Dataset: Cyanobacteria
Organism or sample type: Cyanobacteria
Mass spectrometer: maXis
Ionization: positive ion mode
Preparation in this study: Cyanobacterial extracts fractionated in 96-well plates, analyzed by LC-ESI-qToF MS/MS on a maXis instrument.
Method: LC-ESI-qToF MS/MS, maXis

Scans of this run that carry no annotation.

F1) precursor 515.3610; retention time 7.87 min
100.9175 3; 136.9745 2; 158.9670 2; 226.9521 5; 241.1036 2; 243.9364 2; 244.0985 3; 296.1404 2; 345.1852 2; 419.7655 2; 435.3687 3; 470.0771 2; 474.8141 2; 476.1509 2; 490.8421 3; 494.0221 2; 513.3675 53; 515.3563 100

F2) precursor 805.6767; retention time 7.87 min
226.9568 16; 331.1532 9; 367.2441 9; 369.2302 8; 392.2991 10; 433.1970 10; 435.3251 9; 436.3507 100; 436.4118 9; 436.8127 11; 437.3505 28; 438.3533 8; 571.8506 8; 670.8528 8; 671.1260 9; 680.7040 8; 768.7722 9; 803.4296 9

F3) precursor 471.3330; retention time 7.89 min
237.1642 5; 243.1136 8; 282.9032 5; 301.1795 6; 334.9309 6; 391.2924 5; 430.2487 6; 451.3718 5; 458.5623 8; 464.4585 6; 469.3958 11; 471.3288 100

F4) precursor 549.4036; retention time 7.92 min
177.1297 2; 187.7965 2; 226.9532 2; 307.2719 2; 312.2531 2; 323.2045 2; 339.3381 2; 393.3434 15; 394.2113 2; 394.3483 8; 395.3571 3; 397.2164 2; 413.0800 2; 431.3640 2; 475.4955 2; 528.4896 2; 543.1400 2; 549.3983 100

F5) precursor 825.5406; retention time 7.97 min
145.1027 6; 158.9693 5; 226.9559 5; 266.2504 5; 282.2979 7; 409.1498 5; 436.3808 5; 493.0721 6; 497.3057 11; 499.3170 5; 511.4352 5; 569.2960 8; 660.8595 5; 703.3807 5; 734.8314 5; 823.4836 7; 823.5307 14; 825.5335 100

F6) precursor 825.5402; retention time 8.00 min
169.1013 12; 226.9551 10; 344.9305 9; 351.2140 10; 421.3492 19; 449.3647 8; 497.3063 35; 498.3008 9; 498.3319 8; 568.2824 10; 650.0466 8; 681.1202 8; 692.3444 8; 721.3513 8; 745.2266 9; 760.8799 9; 823.5068 9; 825.5320 100

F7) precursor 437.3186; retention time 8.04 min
113.0165 12; 128.9541 9; 188.1019 8; 197.9816 12; 212.0722 8; 226.9534 8; 282.9028 9; 309.1934 8; 325.2756 8; 328.6694 9; 333.2752 8; 377.2431 8; 381.1887 8; 394.2741 9; 399.9338 9; 414.3102 8; 435.3102 11; 437.3136 100

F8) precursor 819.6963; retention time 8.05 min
188.2247 8; 216.9226 7; 228.9542 7; 280.1478 7; 311.2617 8; 313.2876 14; 360.1082 9; 391.2936 8; 420.3463 8; 421.3402 100; 422.3417 61; 422.8095 8; 601.8423 8; 617.8702 8; 643.5561 8; 651.2485 7; 675.2510 9; 763.3675 9

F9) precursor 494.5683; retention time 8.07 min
144.0781 10; 169.1036 8; 226.9534 13; 235.1300 9; 238.1181 9; 254.9409 7; 273.1004 8; 288.9223 11; 311.0371 8; 339.3158 8; 343.1358 8; 354.3454 7; 382.2971 8; 424.8925 7; 491.3421 8; 492.3976 9; 492.4526 8; 494.5646 100

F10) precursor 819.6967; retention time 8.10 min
101.9457 2; 226.9468 2; 242.9240 2; 243.0915 3; 260.1021 3; 376.9763 2; 419.2877 2; 421.3390 100; 422.0595 2; 422.3408 25; 422.7232 3; 423.3459 7; 470.1673 3; 519.2958 2; 545.4097 2; 698.6153 2; 740.2348 2; 817.4642 18

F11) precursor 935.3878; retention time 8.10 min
155.0671 15; 226.9588 8; 278.2554 8; 357.1494 8; 385.1559 7; 407.1424 10; 485.2399 8; 534.2836 7; 535.3330 8; 774.8759 8; 806.8230 8; 837.7266 8; 841.3367 8; 846.1525 9; 873.7470 8; 913.3926 9; 933.8858 7; 935.3752 100

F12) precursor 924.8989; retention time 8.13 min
155.0721 16; 156.0718 8; 173.0762 9; 226.9486 15; 241.1088 13; 328.1392 9; 345.1590 8; 431.4585 10; 517.2297 8; 571.7501 9; 668.2257 8; 700.2840 11; 787.9952 8; 815.5357 11; 839.2194 8; 860.0812 9; 922.0138 100; 923.0131 35

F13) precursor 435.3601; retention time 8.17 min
135.0479 3; 227.1448 4; 237.0995 4; 263.2122 4; 323.1648 4; 327.1665 4; 336.1628 4; 339.2827 3; 365.1072 3; 365.8644 3; 369.2070 4; 402.2617 4; 403.2563 4; 412.0971 3; 431.2659 3; 433.2331 4; 433.7416 4; 435.3560 100

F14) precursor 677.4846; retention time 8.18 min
135.0016 16; 175.0746 11; 271.1009 11; 390.7882 9; 391.1542 10; 409.1771 8; 481.3721 9; 488.8506 10; 508.3452 13; 563.5986 8; 577.3463 8; 594.6959 12; 616.4265 9; 642.8696 10; 645.3801 8; 674.4967 9; 675.3946 9; 677.4755 100

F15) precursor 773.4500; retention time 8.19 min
171.1077 5; 226.9511 17; 273.0642 5; 340.3028 5; 406.3103 7; 436.3618 6; 498.9047 7; 527.9906 5; 538.2061 5; 698.4474 7; 724.7701 5; 734.5010 6; 736.2983 6; 759.7976 6; 770.4014 9; 771.3914 5; 771.4654 6; 773.4429 100

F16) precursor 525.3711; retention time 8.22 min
158.9636 3; 177.0714 2; 181.0825 2; 191.0865 3; 213.1114 3; 226.9502 2; 243.9429 2; 343.1602 2; 479.9022 2; 489.3099 3; 497.3576 3; 499.2384 2; 522.3458 3; 522.4454 2; 522.5963 23; 523.3677 6; 523.6008 18; 525.3676 100

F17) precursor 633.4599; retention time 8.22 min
144.0710 7; 195.0662 5; 218.1764 5; 237.0722 5; 288.9137 6; 298.9179 6; 307.1673 6; 310.2306 5; 362.9250 7; 363.9373 7; 381.3096 6; 431.9347 5; 581.3807 5; 598.3813 6; 614.4854 8; 630.4346 6; 631.5013 12; 633.4529 100

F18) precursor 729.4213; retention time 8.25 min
150.0639 11; 226.9549 11; 260.0222 10; 306.8952 10; 370.1870 9; 403.1537 9; 424.9025 8; 494.5886 11; 543.5016 8; 550.3346 9; 594.0026 10; 653.4175 13; 654.4205 14; 670.9715 8; 690.0101 10; 725.3726 12; 727.3788 11; 729.4202 100

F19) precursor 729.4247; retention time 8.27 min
146.0801 61; 246.1084 54; 254.0016 54; 282.9670 70; 314.2789 81; 331.2406 67; 391.2770 55; 415.0730 64; 451.2400 55; 614.8179 65; 641.9175 55; 653.4319 100; 654.4315 67; 655.2635 68; 663.7534 70; 697.3969 55; 726.4749 58; 727.3936 74

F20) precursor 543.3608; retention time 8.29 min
125.0739 2; 143.0814 4; 187.0582 3; 200.9532 2; 251.7512 3; 278.1100 2; 326.1491 3; 327.1960 3; 341.2182 2; 379.9702 2; 390.0379 3; 435.0014 2; 437.2209 2; 447.8977 3; 490.2961 3; 541.3325 2; 541.3720 11; 543.3569 100

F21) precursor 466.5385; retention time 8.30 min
123.1206 11; 170.0551 9; 213.1145 8; 239.2285 8; 251.2147 10; 265.0108 9; 343.3244 8; 383.3375 7; 393.3455 7; 395.3110 8; 400.9462 9; 433.3011 8; 450.3737 7; 463.3398 5; 464.3022 7; 464.3409 15; 466.5353 100

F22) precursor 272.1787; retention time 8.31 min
155.0345 6; 192.0702 7; 208.1118 8; 212.0755 6; 251.1149 6; 253.1712 6; 256.1613 33; 256.2906 8; 257.1739 7; 257.2064 6; 258.1516 7; 259.2816 7; 265.1742 9; 270.0832 7; 272.1781 100

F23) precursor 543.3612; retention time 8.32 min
133.0823 3; 308.2672 2; 309.9083 2; 350.8962 2; 362.6666 2; 403.2330 2; 469.0554 2; 496.4542 2; 511.3225 2; 512.8313 2; 524.4332 2; 539.6392 2; 540.4424 3; 541.0919 2; 541.2540 2; 541.3617 3; 541.4438 2; 543.3558 100

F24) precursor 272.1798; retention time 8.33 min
96.0862 4; 107.0874 5; 110.1031 4; 124.0144 4; 153.0262 4; 157.0358 4; 158.9622 4; 164.0435 5; 204.7802 4; 211.1375 4; 233.0718 4; 240.0912 4; 244.1389 4; 256.1668 7; 257.1695 5; 265.1407 4; 265.1682 14; 272.1783 100

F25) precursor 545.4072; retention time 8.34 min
543.3578 50; 545.4039 100

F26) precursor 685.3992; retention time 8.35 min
181.1068 6; 220.9518 7; 226.9564 9; 277.2279 7; 317.2109 6; 417.2941 8; 496.2904 7; 553.1310 7; 567.2678 7; 609.4014 14; 610.3987 6; 613.4666 7; 633.3387 6; 636.9402 7; 681.4686 8; 682.3693 7; 683.3541 8; 685.3890 100

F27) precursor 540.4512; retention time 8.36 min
135.0019 59; 147.0801 42; 161.1176 47; 177.1155 51; 181.0506 41; 268.1830 48; 277.0420 51; 305.2556 76; 327.1961 47; 336.9230 46; 379.3150 56; 394.3106 53; 480.4784 62; 498.5010 62; 517.8196 45; 523.4200 100; 524.4281 72; 536.6245 46

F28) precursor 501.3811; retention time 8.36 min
97.0656 4; 107.0862 4; 124.0765 4; 150.0899 4; 170.1171 3; 182.1166 4; 191.1803 3; 210.1098 3; 226.9534 3; 233.2268 10; 318.2801 9; 346.2751 47; 350.3144 6; 378.1955 4; 378.3003 100; 379.3074 4; 473.3664 5; 501.3743 69

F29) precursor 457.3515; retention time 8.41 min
158.9925 3; 252.1496 4; 257.9472 3; 281.8335 4; 376.3156 4; 378.3546 3; 391.9195 5; 393.3076 3; 397.2370 3; 402.1711 3; 412.2439 3; 432.2209 4; 436.1318 4; 454.3255 4; 454.7862 3; 454.9093 3; 455.2405 3; 457.3508 100

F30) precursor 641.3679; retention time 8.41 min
136.9795 5; 193.1089 6; 220.9402 4; 278.0804 4; 282.9874 5; 288.8804 5; 307.2621 6; 407.1638 4; 559.4171 4; 559.6383 4; 565.3663 6; 567.3911 5; 568.3657 4; 569.6409 5; 638.3311 4; 639.3189 6; 639.3640 5; 641.3649 100

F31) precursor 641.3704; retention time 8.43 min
158.9676 5; 215.0716 5; 226.9505 6; 245.0978 6; 260.1060 5; 271.1245 6; 299.7722 7; 303.1242 5; 434.2755 5; 527.2510 5; 536.3572 5; 560.6931 6; 567.3891 6; 569.4017 5; 581.2087 5; 638.3470 7; 639.3314 7; 641.3641 100

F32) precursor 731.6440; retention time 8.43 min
175.0329 6; 226.9499 6; 257.2091 6; 265.1117 8; 278.0769 6; 288.9208 9; 339.9107 6; 340.9978 6; 377.3151 100; 378.3203 20; 527.3855 9; 532.8092 8; 543.4421 6; 624.4095 6; 655.4345 6; 656.4463 11; 661.3633 6; 729.4026 9

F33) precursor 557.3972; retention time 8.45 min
224.1345 4; 232.1246 4; 325.0823 3; 337.9208 3; 359.2180 4; 410.3420 3; 454.2381 3; 487.3123 4; 519.8593 4; 523.3605 5; 525.3667 12; 526.3636 7; 545.1922 4; 555.2817 11; 555.3468 5; 555.3860 10; 555.8430 5; 557.3930 100

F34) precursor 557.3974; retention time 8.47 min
220.0961 7; 242.1125 3; 379.0707 3; 389.2090 3; 424.8947 3; 431.2115 3; 485.3726 3; 493.3355 4; 495.3538 3; 495.4349 3; 525.3670 14; 526.3693 7; 526.7574 3; 527.3502 5; 527.4081 3; 543.4280 3; 555.3753 3; 557.3910 100

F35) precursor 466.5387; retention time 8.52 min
205.1989 7; 214.2518 16; 270.3087 8; 346.2140 9; 353.2487 9; 392.9832 10; 415.7866 11; 464.3147 6; 466.5351 100

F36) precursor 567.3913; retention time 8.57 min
109.0695 11; 135.0688 10; 174.0938 10; 211.2067 9; 226.9556 27; 235.1271 10; 268.1989 8; 307.2335 10; 309.2707 10; 362.9263 27; 430.9177 10; 487.0397 10; 563.3676 9; 565.2919 9; 565.3787 57; 565.4592 13; 565.5075 12; 567.3840 100

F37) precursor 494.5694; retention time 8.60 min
107.0481 2; 207.1706 2; 226.9139 3; 226.9528 2; 242.2916 2; 288.9215 3; 328.2005 2; 373.2026 2; 417.1996 2; 421.8510 2; 426.9599 2; 427.2314 2; 444.7600 2; 463.1120 2; 467.1942 2; 483.2822 2; 492.3311 3; 494.5647 100

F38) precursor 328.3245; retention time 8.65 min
95.0839 63; 110.9773 51; 111.1139 51; 183.9135 60; 251.0817 65; 286.3065 100; 292.1701 55; 294.2866 51; 310.3104 33; 311.3057 55; 312.3032 56; 313.2911 59

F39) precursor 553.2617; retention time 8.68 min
62.0736 60; 107.0851 74; 115.9638 71; 206.9014 62; 221.1377 78; 253.1358 64; 288.9133 79; 310.2933 74; 399.2096 69; 400.2841 78; 419.1977 71; 452.1654 67; 477.8022 67; 478.3139 78; 480.3376 100; 515.3057 66; 535.7337 62; 550.4040 74

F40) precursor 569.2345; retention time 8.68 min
158.9644 17; 158.9845 10; 180.1060 8; 248.1039 8; 271.1172 8; 283.2645 8; 312.2668 8; 337.9093 8; 362.9172 8; 365.0083 8; 409.2213 8; 418.8778 9; 431.2890 9; 525.2772 8; 533.3225 10; 549.7504 8; 567.3840 61; 569.2286 100

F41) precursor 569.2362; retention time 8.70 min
131.0853 6; 153.1245 8; 157.0980 7; 226.9520 25; 229.1532 7; 272.1081 7; 288.9237 8; 299.0141 7; 362.9228 22; 425.2101 8; 430.9159 9; 469.8138 7; 483.0201 7; 498.8824 7; 544.2256 8; 565.0978 11; 567.3873 100; 569.2300 60

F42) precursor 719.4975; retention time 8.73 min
161.1070 7; 162.0228 6; 242.9208 11; 262.9797 6; 298.9208 6; 331.1746 7; 390.0291 6; 444.8648 5; 466.5447 6; 495.2477 5; 609.3837 7; 645.3719 6; 647.3584 6; 651.4058 6; 651.9189 6; 715.4602 6; 716.4734 6; 719.4891 100

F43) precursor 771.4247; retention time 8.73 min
133.1004 9; 184.8918 8; 217.0838 10; 226.9518 24; 227.9629 11; 307.2679 10; 340.2952 8; 367.1317 12; 405.1928 9; 421.3360 8; 498.8937 12; 539.2149 16; 699.4592 29; 700.4653 18; 735.4312 10; 735.4716 9; 737.4304 18; 771.4147 100

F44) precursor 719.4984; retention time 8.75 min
155.8406 3; 163.1192 3; 226.9515 6; 228.0967 3; 291.2081 3; 306.2014 3; 314.2778 3; 345.1479 3; 360.2177 3; 437.1802 3; 441.8768 3; 446.8864 3; 447.9136 4; 555.3318 3; 711.3351 3; 715.5579 4; 717.4196 3; 719.4902 100

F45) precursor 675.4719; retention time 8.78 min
93.0090 1; 159.0825 1; 227.0040 1; 274.1541 1; 277.1814 1; 308.2564 1; 516.8183 1; 565.3571 2; 591.4246 1; 607.4710 1; 654.4987 1; 658.2261 1; 671.5798 1; 672.9473 1; 673.2881 2; 673.4344 2; 673.6497 1; 675.4643 100

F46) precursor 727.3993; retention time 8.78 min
147.0847 10; 195.0577 8; 307.2439 8; 317.1926 7; 516.4655 9; 519.2283 7; 522.8264 8; 632.3913 8; 655.4366 80; 656.4467 13; 657.4384 16; 691.4107 24; 691.4954 7; 692.4105 9; 692.4902 10; 693.3986 9; 725.4368 9; 727.3907 100

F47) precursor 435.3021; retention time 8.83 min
268.1826 7; 398.8442 8; 402.2619 7; 409.0888 8; 416.3142 13; 435.2985 100

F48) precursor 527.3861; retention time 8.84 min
119.0839 5; 158.9620 6; 162.0889 6; 203.1171 5; 230.0338 5; 262.1253 4; 303.2346 6; 345.1787 4; 388.8629 5; 455.2139 7; 457.6504 4; 497.3737 6; 512.3922 4; 513.3492 4; 524.6025 14; 525.3679 10; 525.6110 4; 527.3796 100

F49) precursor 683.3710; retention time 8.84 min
289.1382 16; 291.1609 7; 301.2139 8; 319.3622 6; 371.2062 8; 397.3376 7; 414.3024 6; 419.3325 10; 527.2090 7; 611.4109 56; 612.4119 25; 613.4153 10; 614.4223 7; 647.3942 19; 648.3871 9; 649.3807 15; 665.5587 7; 683.3656 100

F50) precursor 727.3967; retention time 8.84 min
226.9557 12; 264.2629 11; 329.1895 12; 381.2153 17; 387.0753 11; 419.3212 22; 420.3301 12; 499.1581 11; 536.6697 11; 640.4249 11; 655.4367 80; 656.4340 42; 657.4371 14; 685.4454 17; 691.4259 13; 706.8943 11; 707.2542 13; 727.3912 100

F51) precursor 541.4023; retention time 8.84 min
115.9982 4; 142.9374 6; 146.1184 4; 172.9324 6; 220.1150 4; 266.2857 4; 294.1206 6; 399.3452 5; 408.1836 5; 414.2943 4; 419.3256 5; 425.3209 4; 443.3302 4; 472.2848 5; 473.2715 4; 495.5229 4; 538.4002 4; 541.3944 100

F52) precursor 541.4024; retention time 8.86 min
148.0737 5; 184.8895 5; 219.1094 9; 238.2628 5; 256.9855 5; 282.8731 5; 328.2010 4; 336.2946 4; 336.9264 5; 338.0489 5; 419.3291 5; 429.8607 4; 456.2467 4; 470.4788 4; 497.2659 4; 512.1868 4; 515.2814 4; 541.3973 100

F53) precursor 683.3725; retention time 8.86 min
226.9467 11; 243.9460 6; 331.1679 7; 336.2691 7; 381.2203 8; 382.2274 7; 410.6686 6; 419.3245 20; 610.4528 6; 611.4123 90; 612.4152 35; 613.4242 13; 647.3884 23; 648.3967 14; 649.3948 9; 681.2602 6; 681.4659 7; 683.3643 100

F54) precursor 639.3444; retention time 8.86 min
198.9492 6; 295.2678 5; 297.1415 6; 310.2867 5; 313.2704 6; 343.2450 5; 399.2103 5; 419.3242 13; 505.8732 5; 521.2579 5; 567.3873 42; 568.3912 17; 599.2143 5; 603.3633 7; 605.3541 10; 630.0965 5; 637.4210 6; 639.3390 100

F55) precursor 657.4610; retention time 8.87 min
193.8311 5; 226.9508 9; 237.1458 7; 294.9532 6; 307.2615 6; 313.2740 11; 375.1898 6; 379.2223 9; 398.3518 6; 419.3257 34; 419.3739 5; 452.6699 6; 456.8463 6; 493.3988 6; 543.7989 6; 617.0403 5; 655.4308 8; 657.4588 100

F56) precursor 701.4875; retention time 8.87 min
294.9327 8; 303.1677 8; 305.1845 14; 306.1844 8; 306.8918 9; 327.1814 8; 419.3230 45; 420.3214 12; 430.9150 9; 631.4337 11; 631.4861 9; 632.4474 9; 672.4109 9; 698.4497 8; 699.3660 8; 699.4204 9; 699.4671 8; 701.4791 100

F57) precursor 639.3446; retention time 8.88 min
294.8133 8; 320.1954 7; 322.1858 9; 434.2960 9; 441.7606 8; 451.2357 7; 452.2256 8; 505.3767 10; 538.2623 9; 567.3843 96; 568.3886 28; 603.3574 26; 604.3693 17; 605.3602 11; 616.3585 7; 626.9134 14; 636.4396 11; 639.3378 100

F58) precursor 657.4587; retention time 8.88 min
172.1170 8; 178.9064 8; 201.9561 10; 244.1172 10; 252.8862 10; 264.1176 9; 307.2582 10; 313.2671 9; 379.2489 8; 419.3287 24; 587.4195 23; 588.4148 11; 607.8348 8; 654.3111 11; 655.3107 9; 655.4324 37; 655.4992 11; 657.4541 100

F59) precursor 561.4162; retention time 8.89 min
165.0981 9; 167.1786 10; 256.9697 7; 257.1899 10; 261.1438 7; 283.2645 21; 311.2939 9; 333.2065 9; 354.8932 8; 419.3122 8; 494.1864 9; 524.3599 7; 524.4029 7; 543.4651 9; 559.3243 13; 559.4187 100; 559.5953 9; 561.4164 40

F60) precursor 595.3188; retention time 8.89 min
186.0958 9; 226.9475 17; 288.9207 9; 388.1573 11; 419.3316 10; 472.9127 9; 494.5651 9; 523.1685 10; 523.3607 100; 524.3617 27; 527.3925 9; 559.3371 29; 561.3531 10; 561.4518 12; 562.3246 9; 593.2787 9; 593.3790 11; 595.3148 78
